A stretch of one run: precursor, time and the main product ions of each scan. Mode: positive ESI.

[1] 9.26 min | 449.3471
66.9003 12
66.9036 27
74.0967 100
132.8312 7
184.9180 6
258.2288 6
319.7530 6

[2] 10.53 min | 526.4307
74.0967 18
134.1035 2
165.9147 2
166.8657 2
209.1630 9
210.1480 8
226.1899 3
252.1313 2
326.1555 2
336.2255 4
435.3309 47
453.3415 100

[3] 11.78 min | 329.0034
98.9842 100
174.9917 10
176.9884 6

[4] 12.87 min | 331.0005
66.9743 8
98.9842 100
174.9916 3
176.9883 11

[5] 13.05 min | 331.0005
67.8980 3
98.9842 100
100.9885 2
174.9914 7
176.9884 8

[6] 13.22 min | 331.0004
67.9032 4
98.9841 100
174.9918 3
176.9885 8

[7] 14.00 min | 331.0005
67.9002 2
98.9842 100
174.9918 3
176.9880 11

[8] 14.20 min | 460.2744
71.0860 2
74.0967 17
77.0055 2
103.0211 3
105.0369 10
121.0316 13
139.0421 13
147.0470 12
149.0627 13
165.0573 18
183.0677 19
209.0830 8
217.1618 10
233.1573 3
244.8681 2
251.1669 14
267.0707 2
277.1827 4
285.0807 4
303.0923 13
325.8817 2
353.1801 5
371.2025 2
375.3159 2
415.2166 100

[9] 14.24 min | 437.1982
67.9018 5
67.9050 6
95.0919 4
160.0157 4
161.0241 18
182.1375 3
231.0650 39
280.0403 13
281.0469 38
299.1636 65
348.1372 17
349.1448 48
437.1972 100

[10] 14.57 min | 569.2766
211.1296 20
216.0919 4
245.2936 4
259.0961 20
260.1041 23
261.1130 38
310.0321 4
331.1533 100
366.0287 4
380.1288 27
381.1359 50
483.3427 4
569.2735 29

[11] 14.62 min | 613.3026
113.0041 4
132.1108 3
154.1397 3
183.0987 5
211.1296 9
255.1553 47
260.1048 7
261.1123 33
303.1229 24
304.1298 55
305.1378 69
331.1533 61
375.1790 100
380.1284 9
381.1363 42
424.1544 37
425.1624 53
498.5276 4
613.3007 42

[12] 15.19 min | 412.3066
67.9041 5
74.0968 100
112.0126 3
114.9666 3
121.0315 3
227.0939 16
339.2186 22

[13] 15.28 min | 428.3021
67.9056 5
71.0858 4
74.0965 5
89.0598 4
93.0002 5
121.0315 6
165.0579 22
183.0685 6
227.0929 6
271.1198 51
277.1815 27
339.2191 5
383.2445 100

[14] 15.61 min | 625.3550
111.0417 5
139.0734 2
155.0679 3
182.1202 2
183.0991 8
185.0784 3
224.9077 2
255.1540 2
261.1116 2
271.1509 4
343.2092 3
359.2011 2
387.2337 100
436.2082 30
437.2161 62
444.6805 2
625.3557 72

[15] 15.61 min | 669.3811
71.9450 3
72.0557 3
111.0417 3
139.0714 4
155.0673 4
215.9922 3
221.0167 3
222.9814 3
387.2351 7
431.2596 100
437.2150 4
480.2342 34
481.2417 68
669.3815 60

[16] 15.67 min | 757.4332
66.9730 20
82.8922 4
105.9822 4
111.0414 5
155.0676 5
170.0917 4
201.7645 4
201.7826 4
215.9102 4
227.1258 5
271.1521 5
299.1815 9
343.2055 25
349.1628 8
387.2352 53
392.1800 9
393.1886 29
431.2592 65
436.2094 17
437.2149 36
475.2864 17
480.2317 28
481.2430 51
517.8477 4
524.2649 5
757.4336 100

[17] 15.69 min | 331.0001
98.9842 100
174.9917 3
176.9883 12

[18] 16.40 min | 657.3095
85.9277 3
211.1301 15
213.0536 3
259.0956 13
260.1042 21
261.1117 50
263.0362 13
267.3321 3
289.1254 4
299.1645 12
330.3435 4
331.1176 5
331.1534 100
347.1294 4
348.1372 14
349.1463 7
379.1193 14
380.1259 31
381.1364 84
412.6969 3
419.1888 55
447.6551 4
451.1800 34
468.1619 6
469.1698 29
500.1506 14
501.1597 21
657.3066 31

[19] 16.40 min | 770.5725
60.0448 5
67.9075 2
81.0702 3
95.0854 9
97.1013 2
103.1148 2
109.1010 3
111.1165 3
184.0724 10
187.1316 2
207.2094 3
225.2201 3
289.2884 2
306.3128 20
324.3252 27
374.1257 2
550.8193 2
558.5222 10
576.5320 100

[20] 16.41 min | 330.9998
98.9841 100
174.9913 5
176.9883 10

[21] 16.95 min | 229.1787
57.0340 100
67.0545 20
67.9044 9
67.9074 7
69.0702 33
73.0652 7
81.0700 23
83.0857 26
85.0649 10
87.0805 9
93.0695 8
95.0857 86
97.0648 6
97.1011 44
105.0693 5
109.1011 94
111.0805 5
111.1165 11
119.0854 9
121.1007 49
123.1166 22
147.1161 7
151.1477 6
163.9400 6
165.1635 48
175.1474 58
178.8943 5
183.1739 24
193.1580 9
229.1779 74

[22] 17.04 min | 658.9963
98.9842 100
174.9918 22
176.9880 24
252.9971 3
551.8571 2

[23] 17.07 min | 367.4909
53.0029 7
61.0623 4
64.9168 4
77.0156 100
79.0129 8
98.9843 44
136.0306 5
174.9925 5
274.9372 18
292.9478 19
310.9138 28
314.9675 9
328.9255 25
332.9806 27
346.8909 9
350.9463 10
352.9392 6

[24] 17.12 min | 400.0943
52.9839 6
74.0967 100
255.0584 6
338.7703 7

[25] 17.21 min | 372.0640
57.0703 11
61.9924 9
63.0883 8
67.9049 13
98.9843 100
127.8639 9
139.0144 20
174.9914 61
208.1080 35
217.1130 90
228.1194 59
256.9761 11
366.7667 9

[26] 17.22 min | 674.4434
50.0560 3
59.0496 3
60.0449 2
92.9119 3
95.0859 4
97.1011 2
109.1010 2
158.9193 2
184.0729 3
198.1839 3
210.1843 18
228.1945 15
236.2653 3
270.2404 4
272.1146 3
277.8136 2
341.1893 3
462.3898 14
480.4029 100

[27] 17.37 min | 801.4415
82.9103 3
89.9287 4
93.8844 3
278.2241 4
315.9484 3
431.2583 5
475.2867 100
507.2594 4
523.2527 22
524.2620 52
525.2678 82
560.7501 4
595.3092 38
644.2804 8
645.2878 21
781.6467 4
801.4380 16

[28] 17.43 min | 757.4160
66.9973 11
155.0677 2
183.0994 3
184.0728 8
199.0938 3
264.9178 2
271.1503 10
318.2124 2
387.2354 8
431.2597 100
479.2255 19
480.2348 53
481.2423 95
481.3102 4
551.2836 53
600.2587 20
601.2666 26
664.1235 3
734.0891 2
757.4155 15

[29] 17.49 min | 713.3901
67.9072 3
111.0415 3
155.0671 4
183.0985 3
199.0946 3
227.1245 2
271.1498 9
315.1780 3
343.2079 3
386.1453 3
387.2334 99
419.2049 3
428.1526 3
435.2002 25
436.2087 62
437.2164 100
472.2658 2
507.2575 69
556.2344 22
557.2413 33
713.3857 17

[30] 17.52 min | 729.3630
67.9062 7
70.8980 5
179.0291 4
254.1266 5
271.1290 7
294.2749 5
359.1832 10
403.2075 100
451.1739 11
452.1811 58
453.1905 82
523.2331 56
572.2051 34
573.2119 30
729.3566 6

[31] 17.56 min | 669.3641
115.0854 2
183.0985 2
199.0938 3
227.1253 3
259.0950 2
271.1512 8
299.1812 7
343.2078 90
391.1746 24
392.1824 52
393.1897 100
463.2319 71
512.2062 23
513.2141 36
669.3600 23

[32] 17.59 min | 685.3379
227.1048 7
258.8619 6
315.1548 10
319.3451 6
359.1819 96
407.1484 38
408.1564 65
409.1639 100
434.3931 7
479.2067 85
528.1770 38
529.1886 51
569.4307 6
573.9114 7
596.0415 6
685.3376 20

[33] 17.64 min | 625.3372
111.0417 3
129.1022 5
155.0674 3
183.0984 6
227.1239 5
255.1562 9
299.1816 71
304.1295 10
305.1375 7
347.1487 23
348.1562 49
349.1643 96
393.1721 7
419.2055 100
468.1804 32
469.1880 46
625.3384 41

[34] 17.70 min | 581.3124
168.1124 2
183.0990 2
199.0935 3
211.1292 7
255.1551 39
260.1039 10
261.1120 10
303.1216 25
304.1302 37
305.1378 92
343.1894 10
349.1466 14
375.1797 100
393.1716 11
424.1546 30
425.1621 49
532.2036 2
581.3114 58

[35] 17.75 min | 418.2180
119.0853 100
120.0886 91
121.0919 29
122.0951 3

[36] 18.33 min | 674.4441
60.0449 4
95.0854 3
184.0725 3
210.1845 12
227.0598 2
228.1941 18
462.3937 9
480.4032 100
641.3120 3

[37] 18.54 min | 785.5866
67.9105 7
80.1032 3
184.0725 100
185.0758 8
229.0913 4
268.9898 4
357.2770 80
511.4863 22
624.4454 4

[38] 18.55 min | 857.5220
155.0671 3
271.1512 3
475.2828 2
475.8401 2
519.3109 3
579.3328 2
607.3644 8
651.3890 100
700.3638 35
701.3719 60
857.5217 26

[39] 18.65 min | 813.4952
155.0675 3
183.0990 2
227.1242 2
271.1487 2
315.1776 4
343.2098 2
359.2044 2
387.2332 3
475.2826 2
563.3357 10
607.3639 100
607.4631 4
656.3375 37
657.3454 71
813.4985 34

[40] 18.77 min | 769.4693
184.0723 23
185.0769 4
271.1507 5
315.1754 4
431.2602 4
519.3118 7
563.3376 100
612.3123 32
613.3201 66
769.4701 36

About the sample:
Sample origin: Limimaricola aestuariicola
Acquired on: Q Exactive Plus
Preparation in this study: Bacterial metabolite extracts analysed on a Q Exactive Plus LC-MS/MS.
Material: bacterial metabolite extract
Setting: Wadden Sea isolate
Data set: microbeMASST submission MPI Bremen
